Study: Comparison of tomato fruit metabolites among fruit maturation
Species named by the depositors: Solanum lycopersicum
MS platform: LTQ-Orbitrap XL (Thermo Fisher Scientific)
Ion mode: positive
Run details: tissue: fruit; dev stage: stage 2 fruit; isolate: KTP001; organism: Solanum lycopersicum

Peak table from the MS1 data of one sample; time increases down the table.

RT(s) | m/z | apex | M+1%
922 | 102.091 | 1.4e6 | -
924 | 268.202 | 1.6e6 | 15
931 | 102.091 | 1.4e6 | -
937 | 102.091 | 1.3e6 | -
942 | 102.091 | 1.4e6 | -
968 | 268.202 | 3.4e6 | 16
978 | 102.091 | 1.4e6 | -
978 | 130.050 | 4.2e5 | -
994 | 102.091 | 1.3e6 | -
994 | 348.186 | 5.0e5 | 37
996 | 695.365 | 3.5e6 | 41
998 | 743.203 | 2.7e6 | 36
998 | 611.161 | 5.1e5 | 28
1006 | 102.091 | 1.4e6 | -
1012 | 400.244 | 2.1e6 | 21
1034 | 102.091 | 1.5e6 | -
1037 | 102.091 | 1.2e6 | -
1041 | 102.091 | 1.3e6 | -
1054 | 303.050 | 1.1e6 | 14
1055 | 611.160 | 6.0e6 | 31
1055 | 465.103 | 5.0e5 | 22
1074 | 102.091 | 1.5e6 | -
1074 | 171.149 | 4.2e5 | -
1083 | 102.091 | 1.2e6 | -
1091 | 130.050 | 3.7e5 | -
1102 | 102.091 | 1.4e6 | -
1112 | 102.091 | 1.4e6 | -
1129 | 130.050 | 4.0e5 | -
1133 | 195.088 | 3.1e5 | -
1134 | 102.091 | 1.4e6 | -
1142 | 814.458 | 4.1e5 | 52
1148 | 158.003 | 3.1e5 | -
1151 | 102.091 | 1.4e6 | -
1169 | 499.123 | 5.0e5 | 24
1184 | 102.091 | 1.2e6 | -
1189 | 102.091 | 1.4e6 | -
1189 | 130.050 | 4.6e5 | -
1197 | 102.091 | 1.3e6 | -
1200 | 102.091 | 1.5e6 | -
1202 | 841.350 | 6.6e5 | 47
1221 | 130.050 | 4.3e5 | -
1223 | 102.091 | 1.5e6 | -
1234 | 102.091 | 1.3e6 | -
1236 | 102.091 | 1.2e6 | -
1242 | 235.180 | 3.3e6 | -
1244 | 102.091 | 1.5e6 | -
1246 | 517.134 | 7.8e5 | 24
1246 | 499.123 | 5.1e5 | 28
1246 | 130.050 | 4.2e5 | -
1250 | 812.443 | 3.6e5 | 48
1252 | 102.091 | 1.3e6 | -
1257 | 195.088 | 2.9e5 | -
1259 | 457.207 | 3.9e5 | 23
1272 | 102.091 | 1.3e6 | -
1276 | 832.469 | 2.8e5 | 53
1281 | 814.458 | 1.2e7 | 44
1281 | 652.405 | 2.7e6 | 38
1281 | 163.060 | 7.6e5 | 6
1281 | 259.081 | 3.3e5 | 12
1283 | 295.102 | 5.2e6 | 12
1283 | 644.320 | 5.0e6 | 71
1283 | 325.113 | 2.3e6 | 13
1283 | 457.155 | 2.2e6 | 18
1283 | 457.207 | 1.4e6 | 24
1283 | 1270.607 | 9.3e5 | 69
1283 | 1050.548 | 5.2e5 | 50
1283 | 145.050 | 4.1e5 | -
1283 | 436.856 | 3.7e5 | 54
1283 | 576.389 | 3.6e5 | 33
1283 | 241.071 | 3.1e5 | 9
1283 | 127.039 | 2.9e5 | -
1283 | 810.415 | 2.8e5 | 78
1283 | 554.780 | 2.8e5 | 85
1284 | 439.196 | 3.5e5 | 26
1288 | 102.091 | 1.2e6 | -
1293 | 594.400 | 2.7e6 | 34
1293 | 534.291 | 9.1e5 | 61
1293 | 432.347 | 6.7e5 | 28
1304 | 102.091 | 1.3e6 | -
1310 | 102.091 | 1.5e6 | -
1313 | 130.050 | 3.7e5 | -
1320 | 918.505 | 4.1e6 | 51
1320 | 102.056 | 2.8e5 | -
1321 | 102.091 | 1.4e6 | -
1328 | 195.088 | 2.7e5 | -
1331 | 594.400 | 7.6e5 | 36
1331 | 1050.548 | 2.6e5 | 53
1336 | 295.102 | 4.4e5 | 14
1338 | 610.395 | 8.2e5 | 38
1342 | 679.297 | 6.5e5 | 35
1344 | 130.050 | 4.3e5 | -
1348 | 102.091 | 1.4e6 | -
1357 | 102.091 | 1.5e6 | -
1366 | 102.091 | 1.5e6 | -
1366 | 171.149 | 4.4e5 | -
1366 | 195.088 | 3.2e5 | -
1380 | 652.405 | 5.2e6 | 37
1380 | 295.102 | 1.6e6 | 14
1380 | 490.353 | 8.9e5 | 33
1380 | 325.113 | 7.5e5 | 12
1382 | 1108.554 | 1.1e6 | 59
1382 | 563.294 | 1.0e6 | 57
1382 | 457.155 | 6.3e5 | 19
1384 | 679.297 | 5.2e6 | 38
1394 | 102.091 | 1.4e6 | -
1394 | 466.265 | 2.9e5 | 19
1400 | 102.091 | 1.4e6 | -
1400 | 578.405 | 3.5e5 | 34
1416 | 295.102 | 3.9e5 | 12
1418 | 636.411 | 9.5e5 | 38
1418 | 555.296 | 3.1e5 | 59
1424 | 102.091 | 1.4e6 | -
1433 | 102.091 | 1.5e6 | -
1448 | 102.091 | 1.3e6 | -
1452 | 102.091 | 1.5e6 | -
1452 | 130.050 | 4.1e5 | -
1467 | 130.050 | 3.5e5 | -
1471 | 102.091 | 1.2e6 | -
1480 | 102.091 | 1.4e6 | -
1486 | 102.091 | 1.4e6 | -
1490 | 634.395 | 2.9e5 | 37
1494 | 102.091 | 1.4e6 | -
1505 | 102.091 | 1.3e6 | -
1514 | 102.091 | 1.3e6 | -
1514 | 576.389 | 1.1e6 | 39
1514 | 1032.538 | 7.0e5 | 49
1514 | 525.286 | 3.4e5 | 51
1521 | 130.050 | 4.6e5 | -
1525 | 102.091 | 1.5e6 | -
1528 | 102.091 | 1.5e6 | -
1529 | 636.411 | 6.1e6 | 37
1529 | 1092.559 | 2.2e6 | 55
1529 | 555.296 | 1.6e6 | 51
1529 | 474.358 | 1.1e6 | 31
1529 | 457.155 | 8.2e5 | 20
1531 | 295.102 | 2.1e6 | 11
1531 | 325.113 | 1.0e6 | 13
1531 | 163.060 | 3.0e5 | -
1532 | 102.091 | 1.2e6 | -
1535 | 102.091 | 1.5e6 | -
1535 | 195.088 | 3.0e5 | -
1550 | 102.091 | 1.3e6 | -
1558 | 163.060 | 8.5e5 | 10
1558 | 114.951 | 7.6e5 | -
1559 | 1034.553 | 1.2e7 | 55
1559 | 526.294 | 6.0e6 | 58
1559 | 325.113 | 3.8e6 | 12
1559 | 457.155 | 3.4e6 | 20
1559 | 540.309 | 9.3e5 | 58
1559 | 436.754 | 6.1e5 | 43
1559 | 370.733 | 4.4e5 | 44
1559 | 115.062 | 4.1e5 | -
1559 | 872.501 | 3.9e5 | 60
1559 | 115.039 | 3.5e5 | -
1559 | 487.166 | 3.3e5 | 18
1559 | 528.771 | 3.0e5 | 58
1559 | 517.780 | 2.6e5 | 54
1560 | 578.405 | 2.3e7 | 36
1560 | 295.102 | 7.7e6 | 12
1560 | 416.352 | 4.0e6 | 30
1560 | 163.060 | 9.6e5 | 9
1560 | 259.081 | 5.3e5 | 14
1560 | 740.458 | 4.8e5 | 46
1560 | 241.071 | 3.7e5 | 11
1560 | 127.039 | 3.5e5 | -
1562 | 145.050 | 5.7e5 | 6
1564 | 810.415 | 2.8e5 | -
1566 | 1065.548 | 2.1e6 | 54
1566 | 741.442 | 7.6e5 | 45
1566 | 1100.585 | 7.1e5 | 52
1566 | 579.390 | 3.7e5 | 32
1579 | 102.091 | 1.1e6 | -
1584 | 130.050 | 4.1e5 | -
1596 | 102.091 | 1.4e6 | -
1596 | 130.050 | 4.3e5 | -
1607 | 807.345 | 3.6e5 | 39
1612 | 102.091 | 1.5e6 | -
1616 | 102.091 | 1.3e6 | -
1620 | 102.091 | 1.4e6 | -
1620 | 130.050 | 4.2e5 | -
1622 | 195.088 | 2.8e5 | -
1625 | 102.091 | 1.4e6 | -
1631 | 807.345 | 2.6e5 | 44
1640 | 130.050 | 3.9e5 | -
1645 | 102.091 | 1.2e6 | -
1653 | 273.080 | 5.6e5 | 9
1656 | 273.076 | 3.0e7 | 16
1659 | 102.091 | 1.3e6 | -
1662 | 102.091 | 1.2e6 | -
1677 | 102.091 | 1.4e6 | -
1685 | 130.050 | 4.2e5 | -
1694 | 102.091 | 1.4e6 | -
1700 | 102.091 | 1.5e6 | -
1711 | 195.088 | 3.0e5 | -
1713 | 102.091 | 1.3e6 | -
1713 | 158.003 | 3.4e5 | -
1739 | 102.091 | 1.4e6 | -
1760 | 102.091 | 1.5e6 | -
1767 | 102.091 | 1.3e6 | -
1777 | 244.191 | 3.4e5 | 16
